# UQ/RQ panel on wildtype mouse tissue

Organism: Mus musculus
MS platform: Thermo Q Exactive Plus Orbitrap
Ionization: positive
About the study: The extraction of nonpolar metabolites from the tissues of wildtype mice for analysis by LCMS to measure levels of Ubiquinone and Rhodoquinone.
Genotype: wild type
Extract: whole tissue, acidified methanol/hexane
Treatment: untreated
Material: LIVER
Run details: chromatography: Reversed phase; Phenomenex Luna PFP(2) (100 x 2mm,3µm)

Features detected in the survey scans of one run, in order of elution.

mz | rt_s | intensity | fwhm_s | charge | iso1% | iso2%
759.575 | 333 | 4.4e4 | 105 | - | - | -
673.490 | 333 | 3.7e4 | 24 | - | - | -
811.595 | 333 | 3.1e4 | 15 | - | - | -
771.577 | 333 | 2.0e4 | 4 | - | - | -
880.629 | 333 | 1.8e4 | 5 | - | - | -
927.709 | 333 | 3.7e4 | 7 | - | - | -
714.513 | 333 | 2.7e4 | 41 | - | - | -
810.598 | 334 | 3.2e4 | 38 | - | - | -
645.455 | 334 | 3.1e4 | 41 | 1 | 39 | -
886.705 | 335 | 4.4e4 | 21 | - | - | -
906.655 | 335 | 3.4e4 | 23 | - | - | -
842.550 | 335 | 3.1e4 | 6 | - | - | -
809.575 | 335 | 2.6e4 | 7 | - | - | -
750.515 | 335 | 2.1e4 | 33 | - | - | -
767.531 | 335 | 2.0e4 | 39 | - | - | -
674.501 | 335 | 1.9e4 | 6 | - | - | -
723.507 | 335 | 1.7e4 | 16 | - | - | -
757.583 | 335 | 1.6e4 | 6 | - | - | -
717.427 | 335 | 4.5e4 | 5 | 1 | 55 | 17
858.663 | 335 | 2.3e4 | 12 | - | - | -
824.090 | 335 | 2.1e4 | 4 | 1 | 74 | -
648.474 | 335 | 1.9e4 | 4 | - | - | -
773.570 | 335 | 1.9e4 | 19 | - | - | -
824.579 | 336 | 3.4e4 | 3 | - | - | -
716.433 | 336 | 2.7e4 | 5 | - | - | -
729.424 | 336 | 2.0e4 | 8 | 1 | 62 | -
793.587 | 336 | 1.9e4 | 5 | 1 | 53 | -
809.589 | 336 | 1.9e4 | 7 | - | - | -
792.579 | 336 | 1.6e4 | 33 | - | - | -
903.642 | 336 | 2.8e4 | 22 | - | - | -
843.580 | 336 | 2.4e4 | 7 | - | - | -
928.699 | 336 | 2.3e4 | 4 | - | - | -
864.644 | 336 | 1.9e4 | 15 | - | - | -
675.506 | 336 | 1.6e4 | 4 | - | - | -
880.660 | 336 | 1.6e4 | 11 | - | - | -
890.650 | 337 | 3.5e4 | 21 | - | - | -
873.697 | 337 | 3.2e4 | 13 | - | - | -
969.740 | 337 | 2.2e4 | 7 | - | - | -
649.452 | 337 | 1.8e4 | 7 | - | - | -
842.723 | 338 | 2.9e4 | 11 | 1 | 70 | -
996.807 | 338 | 2.9e4 | 9 | 1 | 74 | -
874.681 | 338 | 1.7e4 | 6 | - | - | -
847.660 | 338 | 1.7e4 | 6 | - | - | -
863.643 | 338 | 4.4e4 | 9 | - | - | -
975.742 | 338 | 4.0e4 | 12 | 1 | 72 | -
929.668 | 338 | 3.1e4 | 31 | 1 | 49 | -
872.758 | 338 | 3.1e4 | 18 | - | - | -
632.481 | 338 | 2.4e4 | 4 | - | - | -
837.602 | 338 | 2.1e4 | 15 | - | - | -
959.705 | 338 | 2.0e4 | 19 | 1 | 70 | 86
763.501 | 338 | 1.9e4 | 15 | - | - | -
871.739 | 339 | 4.8e4 | 66 | - | - | -
806.567 | 339 | 4.0e4 | 75 | - | - | -
887.691 | 339 | 3.7e4 | 22 | - | - | -
855.633 | 339 | 2.7e4 | 20 | - | - | -
888.781 | 339 | 2.6e4 | 10 | - | - | -
808.584 | 339 | 2.2e4 | 29 | - | - | -
744.566 | 339 | 2.1e4 | 14 | - | - | -
856.647 | 339 | 1.9e4 | 12 | - | - | -
953.712 | 339 | 3.2e4 | 14 | 1 | 76 | -
622.654 | 339 | 1.7e4 | 3 | 1 | 50 | -
632.490 | 340 | 2.7e4 | 6 | - | - | -
866.685 | 341 | 4.3e4 | 21 | - | - | -
914.741 | 341 | 4.3e4 | 14 | - | - | -
903.666 | 341 | 2.5e4 | 7 | - | - | -
633.511 | 341 | 1.7e4 | 7 | - | - | -
827.603 | 341 | 1.7e4 | 14 | - | - | -
887.702 | 341 | 4.1e4 | 10 | - | - | -
801.587 | 341 | 2.5e4 | 5 | - | - | -
683.429 | 341 | 2.3e4 | 124 | - | - | -
775.582 | 341 | 1.9e4 | 6 | - | - | -
791.544 | 341 | 1.8e4 | 10 | - | - | -
877.739 | 341 | 1.7e4 | 8 | - | - | -
859.670 | 341 | 1.6e4 | 10 | - | - | -
664.651 | 342 | 3.5e4 | 8 | - | - | -
621.435 | 342 | 2.6e4 | 12 | - | - | -
606.540 | 343 | 3.3e4 | 5 | 1 | 46 | -
842.555 | 343 | 3.1e4 | 4 | - | - | -
646.648 | 343 | 2.2e4 | 10 | 1 | 55 | -
674.505 | 343 | 1.7e4 | 11 | - | - | -
737.543 | 343 | 2.5e4 | 26 | - | - | -
665.580 | 343 | 1.7e4 | 7 | - | - | -
972.796 | 344 | 2.7e4 | 23 | - | - | -
890.795 | 344 | 2.0e4 | 8 | - | - | -
954.726 | 344 | 1.7e4 | 3 | - | - | -
801.598 | 344 | 2.2e4 | 32 | - | - | -
600.469 | 344 | 2.1e4 | 27 | - | - | -
703.400 | 344 | 2.1e4 | 8 | - | - | -
975.764 | 344 | 1.7e4 | 3 | - | - | -
610.610 | 345 | 3.7e4 | 9 | - | - | -
807.568 | 345 | 2.9e4 | 11 | - | - | -
811.592 | 345 | 2.8e4 | 29 | - | - | -
673.498 | 345 | 2.4e4 | 6 | - | - | -
781.561 | 345 | 1.9e4 | 17 | - | - | -
740.509 | 345 | 1.9e4 | 16 | - | - | -
760.476 | 345 | 1.8e4 | 12 | - | - | -
605.417 | 345 | 1.6e4 | 54 | - | - | -
872.766 | 346 | 2.1e4 | 4 | - | - | -
977.750 | 346 | 1.7e4 | 10 | - | - | -
799.579 | 346 | 2.6e4 | 6 | - | - | -
955.712 | 346 | 1.7e4 | 9 | 1 | 36 | -
614.493 | 346 | 1.7e4 | 12 | - | - | -
773.568 | 347 | 2.2e4 | 37 | - | - | -
643.440 | 347 | 2.0e4 | 48 | - | - | -
713.437 | 347 | 2.0e4 | 9 | - | - | -
834.586 | 347 | 1.9e4 | 11 | - | - | -
859.682 | 347 | 1.8e4 | 4 | - | - | -
819.596 | 347 | 1.6e4 | 17 | - | - | -
787.609 | 348 | 2.8e4 | 4 | - | - | -
644.494 | 348 | 2.5e4 | 18 | - | - | -
675.507 | 348 | 2.2e4 | 18 | - | - | -
770.584 | 348 | 2.1e4 | 4 | - | - | -
843.718 | 348 | 2.0e4 | 4 | - | - | -
957.684 | 348 | 2.0e4 | 5 | - | - | -
840.681 | 348 | 1.7e4 | 8 | - | - | -
842.704 | 348 | 1.7e4 | 3 | - | - | -
878.744 | 348 | 1.6e4 | 6 | - | - | -
977.740 | 348 | 1.9e4 | 6 | - | - | -
813.603 | 349 | 1.9e4 | 11 | - | - | -
688.529 | 349 | 2.0e4 | 39 | - | - | -
769.562 | 350 | 2.2e4 | 6 | - | - | -
604.607 | 350 | 1.6e4 | 4 | - | - | -
945.214 | 351 | 2.5e4 | 6 | 1 | 58 | -
649.516 | 351 | 2.7e4 | 6 | 1 | 53 | -
602.520 | 351 | 2.4e4 | 8 | - | - | -
949.786 | 351 | 2.4e4 | 6 | - | - | -
621.415 | 351 | 2.3e4 | 7 | - | - | -
903.757 | 352 | 4.5e4 | 7 | 1 | 52 | -
648.495 | 352 | 3.1e4 | 5 | - | - | -
636.668 | 352 | 2.7e4 | 5 | 1 | 61 | -
673.485 | 352 | 2.7e4 | 4 | 1 | 47 | -
932.202 | 352 | 2.4e4 | 4 | 1 | 91 | -
965.711 | 352 | 2.2e4 | 4 | 2 | 59 | -
835.598 | 352 | 2.2e4 | 10 | 1 | 52 | -
880.650 | 352 | 1.8e4 | 5 | - | - | -
932.688 | 352 | 5.0e4 | 9 | - | - | -
644.505 | 352 | 2.3e4 | 6 | - | - | -
699.418 | 352 | 2.1e4 | 8 | 1 | 49 | -
793.576 | 352 | 1.8e4 | 7 | - | - | -
611.605 | 352 | 1.6e4 | 11 | - | - | -
698.430 | 353 | 3.2e4 | 6 | - | - | -
977.756 | 353 | 2.4e4 | 10 | 1 | 72 | -
955.705 | 353 | 2.0e4 | 5 | - | - | -
750.519 | 353 | 1.9e4 | 32 | - | - | -
993.723 | 354 | 3.9e4 | 16 | 1 | 70 | -
983.676 | 354 | 2.4e4 | 10 | 1 | 84 | -
752.510 | 354 | 2.5e4 | 49 | - | - | -
672.534 | 354 | 2.1e4 | 33 | - | - | -
631.626 | 354 | 1.7e4 | 11 | - | - | -
746.557 | 354 | 1.6e4 | 10 | - | - | -
929.683 | 355 | 4.1e4 | 8 | - | - | -
932.681 | 355 | 3.4e4 | 9 | - | - | -
787.617 | 355 | 3.0e4 | 18 | - | - | -
811.603 | 355 | 2.9e4 | 4 | - | - | -
604.615 | 355 | 2.2e4 | 5 | - | - | -
769.558 | 355 | 2.1e4 | 14 | - | - | -
713.434 | 355 | 2.0e4 | 28 | - | - | -
795.559 | 355 | 1.7e4 | 5 | - | - | -
740.510 | 355 | 1.7e4 | 4 | 1 | 62 | -
649.431 | 356 | 2.7e4 | 14 | - | - | -
769.570 | 356 | 2.2e4 | 17 | - | - | -
604.538 | 356 | 2.0e4 | 7 | - | - | -
656.502 | 356 | 1.8e4 | 14 | - | - | -
929.693 | 357 | 3.8e4 | 7 | - | - | -
839.659 | 357 | 3.8e4 | 12 | 1 | 74 | -
810.590 | 357 | 3.0e4 | 29 | - | - | -
949.676 | 357 | 2.2e4 | 4 | 1 | 74 | -
957.698 | 357 | 1.9e4 | 12 | - | - | -
629.477 | 357 | 3.3e4 | 155 | - | - | -
924.786 | 357 | 2.9e4 | 9 | - | - | -
953.727 | 357 | 2.7e4 | 4 | - | - | -
783.574 | 357 | 2.7e4 | 14 | - | - | -
843.717 | 357 | 2.1e4 | 9 | - | - | -
890.791 | 357 | 1.8e4 | 11 | - | - | -
904.679 | 357 | 1.8e4 | 4 | - | - | -
849.703 | 358 | 4.2e4 | 8 | 1 | 76 | -
766.527 | 358 | 3.7e4 | 207 | - | - | -
610.601 | 358 | 3.3e4 | 13 | - | - | -
631.478 | 358 | 3.0e4 | 75 | - | - | -
859.671 | 358 | 1.9e4 | 12 | - | - | -
960.699 | 358 | 1.7e4 | 11 | - | - | -
844.745 | 359 | 4.1e4 | 8 | - | - | -
877.731 | 359 | 3.2e4 | 7 | 1 | 52 | -
771.630 | 359 | 2.5e4 | 7 | - | - | -
952.721 | 359 | 2.2e4 | 8 | - | - | -
757.589 | 359 | 1.9e4 | 7 | - | - | -
793.574 | 359 | 1.8e4 | 10 | - | - | -
762.510 | 359 | 1.9e4 | 20 | - | - | -
934.693 | 360 | 5.1e4 | 27 | - | - | -
673.491 | 360 | 3.0e4 | 9 | - | - | -
879.743 | 360 | 2.6e4 | 11 | - | - | -
959.696 | 360 | 2.4e4 | 12 | - | - | -
604.619 | 360 | 2.1e4 | 4 | - | - | -
760.475 | 360 | 1.6e4 | 8 | - | - | -
886.701 | 360 | 4.4e4 | 59 | 1 | 82 | -
681.487 | 360 | 3.0e4 | 41 | - | - | -
926.709 | 360 | 3.0e4 | 18 | - | - | -
807.569 | 360 | 2.5e4 | 25 | - | - | -
770.582 | 360 | 1.9e4 | 15 | - | - | -
703.403 | 360 | 1.9e4 | 10 | - | - | -
